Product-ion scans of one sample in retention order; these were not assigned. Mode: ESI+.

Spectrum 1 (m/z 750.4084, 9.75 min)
BEGIN PEAKS
- 87.043 4
- 200.868 4
- 216.928 4
- 226.947 7
- 317.037 3
- 333.058 3
- 430.933 3
- 437.193 3
- 447.907 5
- 471.150 7
- 648.107 3
- 693.152 3
- 693.350 13
- 694.353 6
- 695.346 9
- 709.384 100
- 710.388 47
- 711.375 54
- 712.385 18
- 747.482 10
- 748.489 5
- 748.531 3
END PEAKS

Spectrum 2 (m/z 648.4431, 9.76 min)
BEGIN PEAKS
- 81.032 1
- 101.096 1
- 117.090 1
- 186.127 1
- 247.833 1
- 267.179 1
- 273.190 1
- 302.206 1
- 306.207 1
- 325.221 1
- 337.105 2
- 380.247 1
- 389.251 1
- 438.287 1
- 447.287 1
- 467.312 1
- 505.335 1
- 525.363 1
- 621.420 1
- 646.450 1
- 646.788 1
- 648.444 100
END PEAKS

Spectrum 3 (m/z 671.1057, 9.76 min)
BEGIN PEAKS
- 129.986 3
- 140.978 3
- 226.951 11
- 283.268 5
- 298.974 3
- 466.278 3
- 647.432 3
- 647.768 13
- 648.020 7
- 648.109 100
- 648.327 5
- 648.442 88
- 648.775 46
- 648.868 3
- 649.113 27
- 649.443 9
- 649.783 11
- 667.375 3
- 667.442 8
- 667.789 10
- 668.128 3
- 669.430 25
END PEAKS

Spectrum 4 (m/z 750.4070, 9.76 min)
BEGIN PEAKS
- 216.924 4
- 226.949 7
- 270.065 4
- 271.077 6
- 331.147 5
- 333.067 4
- 335.059 5
- 387.206 4
- 471.151 4
- 631.427 5
- 693.349 18
- 694.358 5
- 695.360 8
- 696.339 3
- 709.382 100
- 710.385 50
- 711.379 56
- 712.375 12
- 713.384 4
- 721.981 3
- 747.499 11
- 748.504 7
END PEAKS

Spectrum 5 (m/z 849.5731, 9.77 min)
BEGIN PEAKS
- 90.977 4
- 99.081 3
- 158.960 3
- 200.948 3
- 216.920 3
- 226.913 3
- 226.953 15
- 339.945 3
- 488.916 3
- 498.133 3
- 748.028 3
- 797.559 4
- 799.063 3
- 805.507 3
- 808.002 16
- 826.581 5
- 827.064 6
- 845.582 6
- 845.656 3
- 847.101 5
- 847.580 5
- 849.575 100
END PEAKS

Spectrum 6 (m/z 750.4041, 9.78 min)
BEGIN PEAKS
- 90.979 4
- 219.096 4
- 226.943 4
- 331.136 4
- 335.070 4
- 471.148 3
- 505.198 4
- 631.438 6
- 648.103 3
- 693.357 14
- 694.359 5
- 695.335 5
- 701.491 6
- 702.427 4
- 709.381 100
- 710.311 4
- 710.384 39
- 711.381 48
- 712.382 20
- 713.383 5
- 747.500 5
- 748.500 6
END PEAKS

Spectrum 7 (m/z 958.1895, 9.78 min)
BEGIN PEAKS
- 87.047 10
- 99.080 11
- 117.088 9
- 175.131 10
- 216.928 9
- 226.949 19
- 447.298 13
- 505.328 16
- 563.379 17
- 621.422 20
- 679.465 28
- 680.465 10
- 737.494 22
- 795.540 14
- 796.543 9
- 853.581 11
- 910.605 10
- 936.649 10
- 937.146 38
- 937.640 22
- 956.205 10
- 958.186 100
END PEAKS

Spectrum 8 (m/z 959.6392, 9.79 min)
BEGIN PEAKS
- 81.027 3
- 87.043 3
- 99.080 2
- 216.924 2
- 226.950 8
- 447.292 5
- 505.338 4
- 679.463 6
- 737.503 5
- 795.542 3
- 796.550 3
- 853.592 4
- 930.621 3
- 936.641 3
- 937.133 5
- 937.637 2
- 937.680 3
- 957.004 3
- 957.170 10
- 957.668 14
- 958.056 2
- 959.644 100
END PEAKS

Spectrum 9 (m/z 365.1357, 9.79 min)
BEGIN PEAKS
- 90.976 10
- 108.983 1
- 150.127 1
- 158.963 9
- 162.997 2
- 163.076 1
- 168.984 1
- 200.954 1
- 203.134 1
- 226.950 14
- 227.952 1
- 231.018 1
- 243.070 1
- 243.097 2
- 245.777 1
- 252.889 1
- 295.019 1
- 295.117 1
- 299.117 1
- 344.939 1
- 363.249 2
- 365.135 100
END PEAKS

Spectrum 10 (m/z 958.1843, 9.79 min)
BEGIN PEAKS
- 87.045 38
- 226.952 37
- 273.177 15
- 313.190 14
- 387.237 16
- 389.249 17
- 430.926 19
- 447.294 14
- 505.341 38
- 563.376 30
- 621.415 28
- 679.458 40
- 737.503 30
- 795.541 25
- 796.555 14
- 853.585 32
- 911.631 30
- 936.642 46
- 937.130 41
- 937.636 31
- 954.130 13
- 958.185 100
END PEAKS

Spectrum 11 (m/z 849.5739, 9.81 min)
BEGIN PEAKS
- 90.978 8
- 117.092 6
- 158.964 6
- 215.128 6
- 215.157 6
- 226.951 12
- 379.917 6
- 486.993 6
- 807.999 16
- 809.006 6
- 814.553 6
- 815.553 6
- 821.058 6
- 826.579 6
- 827.046 16
- 827.602 9
- 845.566 12
- 845.961 6
- 846.095 11
- 847.094 9
- 847.599 11
- 849.571 100
END PEAKS

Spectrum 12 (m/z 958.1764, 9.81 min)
BEGIN PEAKS
- 81.030 20
- 87.044 24
- 99.080 21
- 158.966 16
- 226.952 54
- 389.249 23
- 447.291 35
- 505.347 15
- 561.350 13
- 563.374 18
- 621.415 19
- 679.453 17
- 680.455 18
- 737.498 28
- 795.534 14
- 907.624 16
- 936.635 64
- 937.139 63
- 937.639 67
- 938.143 35
- 953.679 13
- 958.182 100
END PEAKS

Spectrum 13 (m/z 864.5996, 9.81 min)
BEGIN PEAKS
- 158.964 10
- 216.924 13
- 218.919 6
- 226.951 28
- 254.937 7
- 256.903 7
- 258.158 8
- 352.800 7
- 362.920 15
- 430.903 7
- 787.072 6
- 841.904 14
- 842.251 9
- 842.583 9
- 860.255 17
- 860.576 21
- 860.918 32
- 861.258 14
- 861.589 7
- 861.938 10
- 862.609 8
- 864.600 100
END PEAKS

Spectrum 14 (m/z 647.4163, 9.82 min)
BEGIN PEAKS
- 87.044 76
- 186.122 45
- 197.113 34
- 247.831 63
- 267.177 62
- 305.873 36
- 337.106 100
- 380.248 37
- 389.246 51
- 409.269 58
- 437.283 32
- 447.291 81
- 467.312 58
- 505.337 36
- 553.880 34
- 563.377 91
- 621.417 92
- 622.419 36
END PEAKS

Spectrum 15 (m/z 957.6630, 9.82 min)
BEGIN PEAKS
- 87.045 40
- 157.121 23
- 226.950 40
- 352.903 14
- 447.290 16
- 473.264 15
- 505.331 25
- 563.382 30
- 621.415 35
- 679.457 38
- 738.516 15
- 795.539 33
- 796.547 15
- 913.652 14
- 936.632 91
- 937.136 72
- 937.638 39
- 938.143 32
- 938.294 19
- 938.630 23
- 952.826 16
- 957.662 100
END PEAKS

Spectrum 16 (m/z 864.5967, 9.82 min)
BEGIN PEAKS
- 158.964 9
- 216.918 4
- 226.931 5
- 226.952 11
- 298.975 4
- 320.864 6
- 428.661 5
- 558.877 6
- 835.040 4
- 841.570 5
- 841.927 21
- 842.242 5
- 842.584 7
- 844.080 6
- 860.249 8
- 860.581 20
- 860.635 6
- 860.914 24
- 861.251 27
- 861.592 11
- 862.116 6
- 864.593 100
END PEAKS

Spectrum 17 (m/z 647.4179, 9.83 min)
BEGIN PEAKS
- 81.031 5
- 117.090 6
- 226.952 6
- 247.835 7
- 267.177 6
- 287.188 6
- 331.237 5
- 337.104 15
- 351.232 4
- 371.241 5
- 389.249 7
- 438.790 4
- 447.294 8
- 448.301 4
- 563.375 6
- 603.414 4
- 621.414 7
- 632.431 7
- 647.426 100
END PEAKS

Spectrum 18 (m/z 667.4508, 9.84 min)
BEGIN PEAKS
- 90.979 9
- 158.962 11
- 226.949 40
- 244.176 5
- 258.166 7
- 294.928 5
- 311.296 6
- 362.925 53
- 430.915 14
- 431.108 5
- 646.887 6
- 647.451 5
- 647.754 6
- 648.110 71
- 648.437 55
- 648.621 6
- 648.775 43
- 649.119 6
- 664.433 6
- 665.472 20
- 665.809 6
- 667.455 100
END PEAKS

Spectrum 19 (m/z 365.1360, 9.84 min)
BEGIN PEAKS
- 90.976 17
- 105.031 1
- 115.088 1
- 158.941 1
- 158.964 13
- 160.966 1
- 161.017 2
- 163.001 1
- 183.182 1
- 184.891 2
- 226.951 18
- 227.956 1
- 230.987 1
- 231.014 1
- 243.094 2
- 244.107 2
- 260.079 1
- 270.897 1
- 299.131 1
- 300.002 1
- 363.253 3
- 365.136 100
END PEAKS

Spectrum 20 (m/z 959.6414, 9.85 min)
BEGIN PEAKS
- 87.042 1
- 215.149 1
- 226.950 4
- 563.382 1
- 737.505 2
- 738.515 1
- 795.578 1
- 853.584 1
- 907.604 1
- 936.641 5
- 937.143 6
- 937.630 4
- 938.146 1
- 953.284 1
- 955.620 1
- 955.672 1
- 956.202 1
- 956.985 1
- 957.161 9
- 957.321 1
- 957.663 10
- 959.641 100
END PEAKS

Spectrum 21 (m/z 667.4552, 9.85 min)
BEGIN PEAKS
- 101.096 3
- 117.090 4
- 158.963 9
- 162.995 3
- 186.123 3
- 226.953 35
- 227.967 5
- 283.268 6
- 362.925 19
- 430.909 7
- 438.293 3
- 604.164 3
- 646.924 3
- 647.428 5
- 647.763 5
- 648.107 28
- 648.443 34
- 648.780 17
- 649.119 6
- 661.724 3
- 663.662 3
- 667.456 100
END PEAKS

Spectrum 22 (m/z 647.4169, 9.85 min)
BEGIN PEAKS
- 99.082 39
- 175.132 48
- 215.143 25
- 267.180 36
- 273.189 25
- 305.871 33
- 313.200 25
- 331.233 41
- 337.100 100
- 380.250 39
- 389.256 25
- 437.276 36
- 467.324 45
- 467.810 36
- 503.321 35
- 563.373 30
- 621.427 25
- 632.087 24
- 640.788 45
END PEAKS

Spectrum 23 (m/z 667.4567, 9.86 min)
BEGIN PEAKS
- 117.092 3
- 158.963 12
- 175.132 6
- 226.952 27
- 267.174 4
- 273.183 3
- 294.938 2
- 307.223 2
- 362.929 15
- 430.912 11
- 647.422 5
- 647.772 5
- 648.110 24
- 648.440 28
- 648.783 15
- 649.112 5
- 649.451 3
- 665.146 3
- 665.349 3
- 665.433 4
- 665.956 3
- 667.454 100
END PEAKS

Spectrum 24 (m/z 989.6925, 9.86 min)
BEGIN PEAKS
- 158.961 10
- 185.115 5
- 226.952 30
- 281.182 4
- 329.243 5
- 334.874 6
- 337.104 5
- 716.891 4
- 795.541 5
- 901.581 5
- 911.638 5
- 959.638 28
- 960.133 22
- 960.668 33
- 961.169 38
- 961.638 11
- 962.174 6
- 986.206 5
- 987.107 7
- 987.219 7
- 987.693 9
- 989.687 100
END PEAKS

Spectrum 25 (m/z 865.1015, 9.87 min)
BEGIN PEAKS
- 158.963 8
- 184.889 5
- 226.952 41
- 252.876 6
- 498.908 7
- 566.885 5
- 818.563 6
- 841.586 6
- 841.916 13
- 842.237 6
- 844.048 6
- 853.185 5
- 860.580 8
- 860.925 29
- 861.258 17
- 861.582 13
- 861.670 6
- 862.134 7
- 862.595 8
- 863.246 6
- 863.574 11
- 865.100 100
END PEAKS

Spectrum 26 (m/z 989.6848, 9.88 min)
BEGIN PEAKS
- 90.988 3
- 181.957 3
- 211.034 3
- 215.023 3
- 216.926 4
- 226.950 9
- 243.933 3
- 430.924 5
- 936.622 4
- 937.628 4
- 954.153 4
- 959.648 13
- 960.155 7
- 960.662 13
- 961.173 15
- 961.678 7
- 962.179 3
- 986.673 3
- 986.964 3
- 987.209 6
- 987.675 6
- 989.689 100
END PEAKS

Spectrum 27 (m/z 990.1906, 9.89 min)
BEGIN PEAKS
- 159.142 2
- 184.893 2
- 216.922 2
- 226.950 13
- 243.940 2
- 352.878 2
- 362.931 2
- 515.857 2
- 959.645 14
- 960.139 10
- 960.623 5
- 960.654 5
- 961.166 7
- 961.651 4
- 986.206 2
- 986.690 4
- 987.023 2
- 987.212 6
- 987.696 6
- 988.199 2
- 988.683 32
- 990.189 100
END PEAKS

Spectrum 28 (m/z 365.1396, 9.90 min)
BEGIN PEAKS
- 90.977 18
- 101.070 1
- 133.101 1
- 149.013 1
- 158.941 1
- 158.964 12
- 161.005 1
- 172.950 1
- 184.889 3
- 217.998 1
- 226.950 16
- 228.954 2
- 230.966 1
- 258.116 1
- 294.877 1
- 299.007 1
- 305.126 1
- 320.862 1
- 349.316 1
- 362.247 1
- 363.244 3
- 365.135 100
END PEAKS

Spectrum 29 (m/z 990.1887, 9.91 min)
BEGIN PEAKS
- 158.962 2
- 175.131 2
- 216.921 2
- 226.949 7
- 362.932 2
- 387.229 1
- 389.249 3
- 738.509 2
- 855.589 2
- 959.637 4
- 960.152 4
- 960.660 8
- 961.175 4
- 962.147 2
- 965.658 2
- 987.039 2
- 987.208 5
- 987.708 3
- 988.226 2
- 988.329 2
- 988.672 25
- 990.191 100
END PEAKS

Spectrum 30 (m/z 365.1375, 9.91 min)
BEGIN PEAKS
- 90.976 18
- 129.987 1
- 149.024 1
- 158.967 10
- 160.970 1
- 161.022 1
- 162.997 1
- 164.078 1
- 184.887 1
- 195.130 1
- 226.950 12
- 233.946 1
- 243.101 5
- 252.870 1
- 318.276 1
- 338.999 2
- 362.309 1
- 363.162 1
- 363.235 1
- 363.271 2
- 365.135 100
END PEAKS

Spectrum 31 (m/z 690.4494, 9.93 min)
BEGIN PEAKS
- 158.966 8
- 216.919 5
- 225.109 4
- 352.895 6
- 420.881 9
- 422.880 4
- 666.777 9
- 667.114 7
- 667.457 73
- 667.792 100
- 668.012 5
- 668.127 59
- 668.411 9
- 668.456 20
- 668.798 9
- 669.131 8
- 674.887 4
- 686.436 5
- 686.801 9
- 687.444 8
- 688.126 4
- 690.453 10
END PEAKS

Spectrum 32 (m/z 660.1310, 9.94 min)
BEGIN PEAKS
- 81.034 21
- 99.077 21
- 117.090 26
- 158.959 13
- 216.920 19
- 226.952 30
- 247.830 40
- 265.965 17
- 305.871 19
- 311.214 14
- 389.251 20
- 390.276 15
- 409.272 21
- 437.289 23
- 438.291 46
- 467.306 14
- 641.435 14
- 657.097 47
- 657.441 87
- 657.773 100
- 658.107 53
- 658.449 31
END PEAKS

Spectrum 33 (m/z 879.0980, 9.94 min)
BEGIN PEAKS
- 167.010 6
- 216.918 6
- 217.102 12
- 226.952 16
- 336.922 6
- 367.088 6
- 540.881 6
- 672.717 6
- 824.724 6
- 834.579 6
- 841.329 6
- 843.557 6
- 844.566 12
- 845.078 7
- 855.600 24
- 856.089 13
- 856.570 8
- 874.639 7
- 876.115 9
- 876.612 7
- 877.110 15
- 879.097 100
END PEAKS

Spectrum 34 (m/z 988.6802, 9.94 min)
BEGIN PEAKS
- 87.042 6
- 99.080 8
- 157.103 11
- 226.952 12
- 331.203 5
- 362.930 7
- 505.355 5
- 737.496 6
- 795.559 4
- 853.593 5
- 911.641 7
- 959.613 4
- 959.645 5
- 960.136 5
- 966.174 8
- 966.648 7
- 970.693 4
- 982.982 5
- 986.172 6
- 986.255 5
- 986.708 4
- 988.668 100
END PEAKS

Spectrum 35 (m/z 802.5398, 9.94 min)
BEGIN PEAKS
- 81.030 11
- 158.965 41
- 173.878 10
- 180.868 10
- 226.951 85
- 294.937 28
- 336.932 15
- 362.926 13
- 389.256 16
- 430.912 22
- 498.903 37
- 515.451 13
- 566.890 13
- 749.473 11
- 783.531 16
- 783.873 22
- 784.220 18
- 799.679 19
- 800.035 12
- 800.560 20
- 800.885 19
- 802.536 100
END PEAKS

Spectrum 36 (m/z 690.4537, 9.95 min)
BEGIN PEAKS
- 158.967 3
- 216.927 5
- 226.951 9
- 352.903 4
- 354.918 4
- 420.880 5
- 644.450 4
- 666.768 8
- 667.111 10
- 667.372 5
- 667.455 99
- 667.790 100
- 668.068 4
- 668.124 71
- 668.461 41
- 668.794 10
- 669.125 3
- 686.464 4
- 686.797 5
- 687.137 5
- 687.447 15
- 688.479 5
END PEAKS

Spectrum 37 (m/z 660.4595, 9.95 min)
BEGIN PEAKS
- 81.031 41
- 117.091 26
- 157.120 16
- 175.133 14
- 184.883 13
- 226.949 20
- 247.827 19
- 267.174 18
- 302.207 21
- 389.248 17
- 409.270 27
- 438.291 27
- 447.299 18
- 467.319 19
- 495.323 14
- 561.357 14
- 621.407 14
- 657.093 18
- 657.441 65
- 657.778 100
- 658.110 48
- 658.454 18
END PEAKS

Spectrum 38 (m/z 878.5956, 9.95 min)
BEGIN PEAKS
- 90.975 11
- 158.969 5
- 200.952 8
- 216.925 6
- 226.950 16
- 251.005 7
- 336.925 6
- 430.908 5
- 498.899 6
- 709.647 5
- 827.600 5
- 844.057 9
- 855.598 8
- 856.094 13
- 856.593 5
- 860.929 6
- 874.070 5
- 874.591 7
- 876.119 13
- 876.469 5
- 876.600 10
- 878.598 100
END PEAKS

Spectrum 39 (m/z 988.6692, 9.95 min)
BEGIN PEAKS
- 87.044 4
- 157.125 4
- 226.954 6
- 379.917 5
- 430.923 4
- 487.314 4
- 505.348 4
- 561.364 3
- 583.914 3
- 677.441 3
- 853.600 3
- 959.656 3
- 960.144 5
- 960.671 4
- 965.658 7
- 966.157 4
- 966.661 6
- 978.700 3
- 986.193 8
- 986.683 3
- 986.875 3
- 988.669 100
END PEAKS

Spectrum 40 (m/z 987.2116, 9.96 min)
BEGIN PEAKS
- 81.031 22
- 87.044 19
- 158.963 18
- 175.129 17
- 226.949 76
- 326.871 20
- 362.926 32
- 389.247 28
- 430.285 18
- 430.914 20
- 447.292 17
- 679.457 37
- 737.505 25
- 841.903 18
- 853.593 32
- 911.621 24
- 959.647 18
- 965.661 53
- 966.171 52
- 966.661 28
- 967.163 18
- 987.209 100
END PEAKS

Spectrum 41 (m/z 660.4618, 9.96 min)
BEGIN PEAKS
- 81.032 29
- 115.075 41
- 117.091 49
- 175.131 35
- 186.124 33
- 226.954 39
- 247.830 56
- 267.175 57
- 273.183 23
- 287.191 27
- 331.216 30
- 380.246 32
- 409.266 30
- 438.288 35
- 438.790 27
- 467.307 24
- 467.811 29
- 496.328 30
- 505.337 36
- 657.441 91
- 657.769 100
- 658.118 71
END PEAKS

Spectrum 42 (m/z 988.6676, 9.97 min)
BEGIN PEAKS
- 87.044 7
- 117.093 6
- 226.951 13
- 255.155 3
- 273.188 4
- 362.918 3
- 430.909 5
- 505.304 3
- 621.415 4
- 622.431 4
- 796.549 4
- 853.598 7
- 959.649 4
- 965.658 11
- 966.160 6
- 966.655 5
- 967.183 4
- 967.226 3
- 969.677 3
- 986.205 8
- 986.675 8
- 988.667 100
END PEAKS

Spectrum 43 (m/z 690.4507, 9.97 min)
BEGIN PEAKS
- 117.091 4
- 158.964 5
- 216.926 5
- 226.948 10
- 243.945 4
- 352.899 4
- 420.873 5
- 619.791 4
- 653.440 4
- 666.764 10
- 667.111 11
- 667.456 100
- 667.796 79
- 668.128 52
- 668.385 4
- 668.460 34
- 668.788 5
- 668.830 4
- 686.430 4
- 687.133 10
- 687.431 4
- 687.477 8
END PEAKS

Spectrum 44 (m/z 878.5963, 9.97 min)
BEGIN PEAKS
- 101.071 6
- 158.965 6
- 202.006 4
- 226.951 23
- 246.166 5
- 268.954 5
- 302.948 5
- 430.917 5
- 510.894 6
- 659.440 5
- 713.991 4
- 843.574 5
- 855.622 10
- 856.087 8
- 859.600 5
- 860.903 5
- 863.425 4
- 874.596 8
- 874.919 5
- 876.125 5
- 876.626 9
- 878.594 100
END PEAKS

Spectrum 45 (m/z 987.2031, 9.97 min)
BEGIN PEAKS
- 117.088 12
- 155.070 9
- 158.963 15
- 226.954 39
- 271.154 10
- 448.297 14
- 465.289 9
- 505.333 10
- 561.366 13
- 621.424 15
- 679.468 16
- 737.511 11
- 738.509 18
- 793.535 9
- 853.589 16
- 892.616 12
- 959.629 15
- 960.132 10
- 966.174 18
- 967.161 10
- 969.687 11
- 987.210 100
END PEAKS

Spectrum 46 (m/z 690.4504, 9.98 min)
BEGIN PEAKS
- 87.044 3
- 216.921 8
- 226.956 3
- 420.885 4
- 663.733 3
- 666.778 11
- 667.099 4
- 667.453 73
- 667.791 100
- 667.873 3
- 667.942 4
- 668.128 54
- 668.454 26
- 668.785 10
- 668.905 4
- 669.109 3
- 687.134 3
- 687.177 3
- 687.453 5
- 688.470 4
- 688.504 3
- 690.459 3
END PEAKS

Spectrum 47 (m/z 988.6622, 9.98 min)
BEGIN PEAKS
- 99.084 3
- 158.964 4
- 197.116 2
- 226.958 3
- 430.915 4
- 447.286 3
- 447.902 2
- 621.411 4
- 679.475 3
- 737.510 3
- 795.551 2
- 853.584 2
- 911.625 3
- 937.660 2
- 959.649 3
- 960.140 3
- 965.662 9
- 966.172 6
- 966.664 3
- 986.189 8
- 986.696 7
- 988.667 100
END PEAKS

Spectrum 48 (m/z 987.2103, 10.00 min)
BEGIN PEAKS
- 87.043 98
- 175.130 28
- 197.112 26
- 216.925 25
- 226.949 100
- 255.158 18
- 314.208 19
- 505.335 38
- 563.379 25
- 647.430 19
- 679.464 37
- 795.550 60
- 796.556 29
- 853.595 29
- 911.647 21
- 936.653 19
- 965.656 51
- 966.060 20
- 966.115 18
- 966.170 39
- 966.669 55
- 985.227 23
END PEAKS

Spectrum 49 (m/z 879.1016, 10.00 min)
BEGIN PEAKS
- 157.124 4
- 226.952 17
- 362.927 7
- 404.914 5
- 436.982 4
- 479.026 5
- 668.040 5
- 791.530 5
- 793.974 5
- 826.573 6
- 827.557 5
- 840.976 4
- 844.577 4
- 856.108 12
- 856.588 7
- 861.256 5
- 862.922 5
- 874.606 6
- 875.594 7
- 876.117 4
- 876.630 4
- 879.098 100
END PEAKS

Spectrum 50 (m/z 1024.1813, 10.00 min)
BEGIN PEAKS
- 158.966 8
- 216.919 11
- 226.952 36
- 243.951 10
- 362.924 6
- 365.146 8
- 430.928 10
- 447.890 6
- 719.848 7
- 854.961 6
- 966.156 6
- 988.670 45
- 989.168 67
- 989.589 13
- 989.681 100
- 990.072 8
- 990.191 79
- 990.697 49
- 991.190 24
- 991.692 7
- 1019.696 7
- 1020.664 6
END PEAKS

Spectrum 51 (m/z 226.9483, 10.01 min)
BEGIN PEAKS
- 83.083 1
- 90.977 100
- 91.983 2
- 144.093 1
- 158.963 35
- 159.969 3
- 167.155 1
- 167.185 1
- 180.989 1
- 226.950 2
END PEAKS

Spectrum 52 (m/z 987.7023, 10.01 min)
BEGIN PEAKS
- 87.041 26
- 226.951 96
- 302.210 24
- 331.213 24
- 387.239 26
- 389.244 34
- 505.335 31
- 563.369 34
- 621.422 32
- 679.464 52
- 737.501 34
- 853.600 43
- 911.621 37
- 936.643 24
- 959.655 25
- 965.663 90
- 966.161 100
- 966.658 46
- 967.658 27
- 969.688 25
- 986.174 68
- 987.706 89
END PEAKS

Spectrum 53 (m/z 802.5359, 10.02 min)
BEGIN PEAKS
- 87.045 18
- 158.963 71
- 189.052 12
- 216.924 11
- 226.949 100
- 307.874 10
- 362.928 39
- 420.894 10
- 430.922 42
- 466.965 10
- 498.903 57
- 589.850 10
- 667.463 35
- 778.836 12
- 783.541 21
- 783.884 57
- 784.215 26
- 788.913 10
- 799.519 10
- 800.473 14
- 800.524 14
- 800.887 38
END PEAKS

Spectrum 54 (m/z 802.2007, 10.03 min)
BEGIN PEAKS
- 81.067 7
- 90.978 7
- 101.071 8
- 158.962 25
- 200.948 11
- 203.126 9
- 226.950 100
- 268.962 9
- 287.189 10
- 362.928 39
- 430.916 33
- 443.912 8
- 498.908 15
- 566.891 19
- 667.787 10
- 668.452 10
- 784.258 8
- 799.243 11
- 800.045 10
- 800.542 23
- 800.593 8
- 802.202 79
END PEAKS

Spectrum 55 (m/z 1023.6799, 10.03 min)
BEGIN PEAKS
- 226.954 14
- 272.922 6
- 406.867 5
- 447.901 7
- 540.774 4
- 564.940 4
- 718.840 4
- 734.830 4
- 884.837 5
- 975.865 6
- 988.654 37
- 989.178 54
- 989.540 5
- 989.686 100
- 990.179 68
- 990.683 45
- 991.172 17
- 991.693 11
- 992.218 4
- 1019.204 6
- 1020.722 5
- 1023.684 10
END PEAKS

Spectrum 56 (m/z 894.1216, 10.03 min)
BEGIN PEAKS
- 200.952 7
- 216.934 11
- 223.135 9
- 226.951 39
- 261.059 9
- 288.939 8
- 322.967 8
- 329.244 8
- 352.894 8
- 354.901 8
- 362.934 15
- 401.882 8
- 410.218 8
- 486.994 10
- 487.210 12
- 493.287 8
- 526.085 8
- 667.463 21
- 851.596 8
- 887.148 13
- 891.639 14
- 894.121 100
END PEAKS

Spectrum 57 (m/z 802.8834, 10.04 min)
BEGIN PEAKS
- 81.032 5
- 90.976 6
- 158.966 21
- 226.951 52
- 257.834 6
- 294.939 6
- 362.927 7
- 387.245 7
- 430.914 18
- 498.897 28
- 566.878 12
- 755.189 6
- 763.461 5
- 783.190 8
- 783.875 7
- 784.187 8
- 784.242 7
- 800.560 14
- 800.892 11
- 801.038 6
- 801.210 14
- 802.875 100
END PEAKS

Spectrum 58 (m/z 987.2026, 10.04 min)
BEGIN PEAKS
- 87.046 14
- 226.948 27
- 313.201 13
- 389.243 14
- 447.296 15
- 563.371 15
- 603.412 15
- 621.424 16
- 679.460 32
- 737.501 21
- 795.545 15
- 853.585 16
- 854.592 14
- 937.156 12
- 937.624 19
- 965.660 52
- 966.160 68
- 966.665 42
- 967.171 18
- 967.671 12
- 984.206 15
- 987.208 100
END PEAKS

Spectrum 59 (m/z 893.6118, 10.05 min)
BEGIN PEAKS
- 90.976 9
- 170.965 8
- 200.954 12
- 216.922 7
- 226.950 49
- 271.155 6
- 288.186 7
- 355.302 7
- 388.849 9
- 591.509 8
- 624.845 8
- 758.606 7
- 760.835 7
- 784.889 7
- 803.094 7
- 814.546 7
- 841.500 7
- 866.306 7
- 884.596 7
- 884.889 7
- 891.632 12
- 893.621 100
END PEAKS

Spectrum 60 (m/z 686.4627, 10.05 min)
BEGIN PEAKS
- 90.977 5
- 99.081 4
- 151.131 4
- 226.949 10
- 311.929 4
- 352.898 4
- 371.236 5
- 379.912 4
- 601.388 4
- 666.480 6
- 666.773 8
- 667.102 11
- 667.458 64
- 667.788 100
- 668.125 41
- 668.464 14
- 668.813 4
- 669.459 4
- 677.751 4
- 683.428 6
- 684.476 5
- 686.454 55
END PEAKS

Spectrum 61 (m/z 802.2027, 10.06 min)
BEGIN PEAKS
- 87.046 6
- 222.095 5
- 226.952 58
- 311.008 5
- 399.266 5
- 430.919 14
- 498.906 15
- 502.938 7
- 566.907 6
- 594.498 6
- 668.123 7
- 751.384 6
- 752.104 5
- 759.549 6
- 783.556 8
- 786.854 6
- 787.450 8
- 798.656 6
- 799.538 9
- 800.030 7
- 800.563 8
- 802.203 100
END PEAKS

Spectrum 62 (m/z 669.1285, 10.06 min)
BEGIN PEAKS
- 175.132 1
- 226.951 3
- 362.927 1
- 666.776 10
- 667.106 10
- 667.456 100
- 669.132 3
END PEAKS

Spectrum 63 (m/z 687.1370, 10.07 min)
BEGIN PEAKS
- 90.977 7
- 158.963 4
- 209.151 5
- 216.925 4
- 226.947 8
- 305.198 5
- 329.237 5
- 338.104 4
- 648.437 4
- 666.764 4
- 667.111 10
- 667.458 91
- 667.682 8
- 667.791 100
- 667.850 7
- 668.124 48
- 668.460 13
- 668.783 6
- 668.887 4
- 684.448 5
- 685.436 70
- 687.140 63
END PEAKS

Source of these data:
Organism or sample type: Homo sapiens
MS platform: maXis
Study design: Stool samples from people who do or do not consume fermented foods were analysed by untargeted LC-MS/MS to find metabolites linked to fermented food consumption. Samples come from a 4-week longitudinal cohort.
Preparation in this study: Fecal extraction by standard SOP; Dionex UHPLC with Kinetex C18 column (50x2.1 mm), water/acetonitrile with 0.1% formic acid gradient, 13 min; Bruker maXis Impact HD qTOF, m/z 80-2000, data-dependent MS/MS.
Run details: material: feces
Study: Danone fermentation study
